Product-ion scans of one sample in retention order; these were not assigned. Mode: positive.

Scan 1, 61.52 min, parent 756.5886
392.3890/1.000
364.3566/0.311
365.3888/0.309
738.7595/0.176
393.3903/0.130
390.4181/0.063
444.4317/0.049
418.3995/0.049
697.6566/0.045
615.7375/0.037
184.0646/0.024

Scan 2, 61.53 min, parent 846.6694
661.6708/1.000
787.6312/0.552
183.9817/0.322
788.6981/0.246
786.7222/0.102
803.6036/0.096
705.6420/0.095
723.6396/0.060
578.4049/0.042
828.7693/0.029

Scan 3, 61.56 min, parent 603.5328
265.2733/1.000
584.7288/0.561
264.3179/0.543
585.6891/0.492
339.3675/0.382
529.6389/0.272
247.2544/0.236
321.3365/0.187
287.2626/0.110
572.6778/0.082
135.0259/0.081
149.0881/0.081
573.7331/0.064
547.6241/0.054
236.2546/0.053
252.2952/0.045
282.3161/0.042
163.0947/0.040

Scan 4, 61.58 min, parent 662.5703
645.6135/1.000
341.3463/0.946
627.6254/0.163
287.2311/0.157
361.2846/0.127
269.2325/0.062

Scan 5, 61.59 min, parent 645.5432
287.2804/1.000
341.3849/0.808
627.6746/0.495
269.2706/0.273
361.3581/0.221
203.1788/0.122
259.2946/0.066
189.1598/0.062
343.3318/0.031
245.2603/0.024
175.1678/0.023

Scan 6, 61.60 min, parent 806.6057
446.4440/1.000
392.4120/0.639
415.4402/0.251
788.7823/0.189
361.3652/0.176
665.7650/0.091
747.7089/0.082
184.0399/0.066
420.4417/0.044
294.3629/0.026
418.4435/0.021

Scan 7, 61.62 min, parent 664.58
647.7227/1.000
608.5670/0.549
342.4067/0.461
343.4059/0.301
341.3883/0.274
629.7538/0.177
646.8809/0.106
607.6298/0.098
552.4932/0.085
288.2935/0.072
362.3589/0.060
287.2541/0.043
363.3811/0.043
361.3552/0.039
289.3425/0.034
551.5121/0.031
270.3110/0.029
269.2671/0.023

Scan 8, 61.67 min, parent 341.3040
285.2778/1.000
267.2524/0.466
95.0367/0.347
97.0748/0.323
109.0739/0.276
123.0510/0.226
111.0658/0.204
81.0218/0.188
249.3116/0.164
341.2994/0.147
137.0562/0.132
83.1180/0.116
151.0900/0.084
85.0533/0.070
125.0418/0.044
165.1706/0.042
193.1303/0.034
139.0128/0.033

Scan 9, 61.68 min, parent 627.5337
341.3747/1.000
269.2438/0.184
287.2737/0.174
343.3531/0.069
395.3957/0.043
325.3060/0.042
535.6196/0.031
553.6011/0.026
203.1385/0.026
267.2388/0.025
609.6863/0.023
185.1730/0.023

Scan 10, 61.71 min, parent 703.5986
184.0470/1.000
364.3432/0.503
365.3250/0.387
685.7271/0.351
340.4155/0.091
391.4119/0.070
605.6608/0.057
390.4387/0.047
686.7520/0.030
643.8220/0.022

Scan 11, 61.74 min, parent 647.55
629.6732/1.000
288.2576/0.735
342.3526/0.629
287.2726/0.443
343.3572/0.427
289.2646/0.351
341.3633/0.324
270.2295/0.174
269.3173/0.136
362.3583/0.132
363.3023/0.115
271.2211/0.109
361.3909/0.082
203.1823/0.073
204.1497/0.059
189.1476/0.052
205.1992/0.043
190.1430/0.036

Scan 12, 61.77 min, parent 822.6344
184.0186/1.000
763.7150/0.140
554.4696/0.138
762.6852/0.133
508.4517/0.038

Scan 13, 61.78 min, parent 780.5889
420.4037/1.000
392.3846/0.726
389.4122/0.274
361.3664/0.230
762.7802/0.200
721.6111/0.131
639.7630/0.075
184.0555/0.032
736.7318/0.021

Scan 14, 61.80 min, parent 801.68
184.0201/1.000
185.0056/0.192
783.8320/0.150
782.9219/0.067
186.0449/0.055
522.4734/0.044
523.5504/0.026
677.7643/0.025
742.7711/0.022

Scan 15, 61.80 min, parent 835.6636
652.6003/1.000
146.9818/0.309
653.6058/0.130
184.0732/0.107
612.6074/0.081
776.5938/0.072

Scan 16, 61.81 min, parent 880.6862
184.0731/1.000
292.1303/0.357
222.0519/0.108
697.4521/0.079
306.0081/0.071
104.1070/0.066
185.0764/0.053
237.0801/0.050
350.8196/0.043
843.1041/0.036
98.0032/0.035
809.4857/0.034
815.7310/0.034
472.2470/0.033
344.7951/0.033
473.3177/0.032
403.2585/0.030
865.4841/0.029

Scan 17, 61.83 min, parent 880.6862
822.8406/1.000
821.7738/0.998
292.1740/0.791
642.4801/0.450
492.4577/0.306
862.6166/0.289
697.7356/0.235
763.8792/0.213
831.4290/0.212
820.7444/0.211
641.5984/0.193
863.8391/0.186
490.5248/0.138
698.7346/0.130
583.4832/0.116
763.1080/0.109
740.0241/0.107
844.8110/0.106

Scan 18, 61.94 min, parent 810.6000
184.0732/1.000
751.5930/0.295
750.5775/0.260
627.5953/0.256
626.5842/0.241
146.9818/0.192
627.5290/0.177
605.5501/0.082
751.4810/0.072

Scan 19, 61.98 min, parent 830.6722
183.9917/1.000
771.5961/0.731
772.8032/0.345
812.9106/0.341
821.7308/0.231
446.4277/0.197
787.7335/0.190
647.6556/0.167
185.0549/0.139
645.7164/0.120
770.6873/0.099
801.7420/0.098
689.7466/0.096
801.0251/0.096
813.7270/0.073
822.4210/0.065
707.1022/0.065
385.3402/0.061

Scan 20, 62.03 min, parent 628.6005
610.7793/1.000
611.7191/0.630
262.3271/0.499
264.3059/0.432
598.7490/0.134
263.3102/0.122
265.2908/0.110
599.7565/0.094
280.2981/0.065
282.3091/0.053
366.4539/0.028

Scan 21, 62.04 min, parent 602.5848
262.2527/1.000
280.2634/0.208
250.2529/0.123
340.3575/0.024

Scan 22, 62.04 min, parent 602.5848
262.2954/1.000
584.6954/0.974
572.7150/0.170
280.2830/0.081
250.2834/0.028

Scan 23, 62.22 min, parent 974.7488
956.9722/1.000
632.7469/0.788
583.4780/0.242
650.7816/0.231
773.8521/0.219
734.9287/0.100
773.0283/0.074
894.4534/0.071
614.7845/0.071
264.2418/0.068
794.9642/0.065
688.7775/0.054
916.6549/0.053
957.7038/0.050
792.7424/0.040
913.3853/0.040
851.8362/0.038
536.4864/0.032

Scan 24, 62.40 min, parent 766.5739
184.0085/1.000
707.6812/0.525
625.6711/0.318
526.4485/0.116
406.4388/0.063
723.6119/0.061
706.6951/0.037
378.3322/0.027
480.5188/0.025
642.5978/0.021

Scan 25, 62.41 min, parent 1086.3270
355.1151/1.000
503.1649/0.886
429.2292/0.783
1037.3171/0.736
341.0858/0.365
281.1566/0.292
371.1266/0.283
445.1976/0.267
299.0627/0.164
1051.2614/0.139
1036.2200/0.137
1068.0148/0.126
267.0345/0.116
498.4596/0.100
324.9913/0.087
1069.1752/0.085
1051.9165/0.084
251.0478/0.075

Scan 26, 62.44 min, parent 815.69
183.9942/1.000
797.7772/0.245
185.0092/0.226
185.9910/0.080

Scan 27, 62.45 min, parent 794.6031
184.0731/1.000
146.9818/0.145
735.5295/0.116
307.2993/0.049
124.9997/0.036
589.5548/0.028
611.5378/0.026

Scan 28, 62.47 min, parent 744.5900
184.0434/1.000
603.7001/0.197
392.3552/0.120
406.3990/0.086
504.4360/0.080
378.3390/0.049
726.7732/0.041
353.3329/0.030
184.8349/0.021
480.5566/0.021

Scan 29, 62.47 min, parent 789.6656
184.0732/1.000
185.0769/0.214
186.0777/0.114
124.9998/0.030

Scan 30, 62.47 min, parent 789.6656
184.0161/1.000
185.0383/0.235
186.0453/0.104
605.6833/0.092
772.9406/0.082
649.7183/0.026
731.7086/0.024
747.7217/0.023
771.8589/0.021

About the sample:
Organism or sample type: Papio anubis
Acquired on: LTQ Orbitrap Velos (Thermo Scientific)
Run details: material: fetal cardiac tissue
Project: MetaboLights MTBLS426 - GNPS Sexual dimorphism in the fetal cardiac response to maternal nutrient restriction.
